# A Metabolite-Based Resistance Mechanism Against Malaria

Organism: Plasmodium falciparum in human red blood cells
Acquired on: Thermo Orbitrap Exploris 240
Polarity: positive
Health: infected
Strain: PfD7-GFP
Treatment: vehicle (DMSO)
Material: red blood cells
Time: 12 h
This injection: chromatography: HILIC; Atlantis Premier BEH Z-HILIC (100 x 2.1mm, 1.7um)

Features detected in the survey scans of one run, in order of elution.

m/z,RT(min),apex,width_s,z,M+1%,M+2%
418.2791,0.82,8.2e4,8,-,-,-
430.2790,0.82,8.0e4,7,-,-,-
402.2478,0.82,7.7e4,8,-,-,-
299.1849,0.82,7.6e4,4,-,-,-
281.1742,0.82,7.6e4,5,-,-,-
325.2003,0.82,7.2e4,6,-,-,-
321.1664,0.82,6.9e4,4,-,-,-
285.1691,0.82,6.7e4,5,-,-,-
357.2265,0.82,6.4e4,5,-,-,-
198.1120,0.82,6.4e4,6,-,-,-
629.1725,0.82,6.3e4,7,-,-,-
227.1274,0.82,6.2e4,10,-,-,-
432.2944,0.82,6.2e4,6,-,-,-
371.2420,0.82,6.2e4,5,-,-,-
297.2054,0.82,6.2e4,6,-,-,-
385.1152,0.82,6.1e4,4,-,-,-
152.0703,0.83,2.6e5,4,-,-,-
374.2529,0.83,2.5e5,6,1,19,-
182.1535,0.83,2.1e5,4,-,-,-
214.1797,0.83,1.7e5,5,-,-,-
240.0862,0.83,1.7e5,8,-,-,-
304.2112,0.83,1.6e5,8,-,-,-
365.1926,0.83,1.5e5,5,-,-,-
309.1664,0.83,1.3e5,4,-,-,-
323.1820,0.83,1.2e5,4,-,-,-
358.2217,0.83,1.2e5,6,-,-,-
301.2001,0.83,1.1e5,5,-,-,-
390.2478,0.83,1.0e5,6,-,-,-
311.1847,0.83,8.5e4,6,-,-,-
343.2108,0.83,7.1e4,6,-,-,-
244.1538,0.83,7.1e4,9,-,-,-
253.1430,0.83,6.4e4,6,-,-,-
309.2265,0.85,5.5e5,4,1,17,-
345.1437,0.85,4.2e5,5,1,19,-
184.0964,0.85,4.0e5,4,-,-,-
360.2373,0.85,3.1e5,6,1,20,-
194.0807,0.85,2.2e5,7,-,-,-
244.1902,0.85,2.1e5,5,-,-,-
272.1124,0.85,2.1e5,6,-,-,-
326.2530,0.85,1.7e5,5,-,-,-
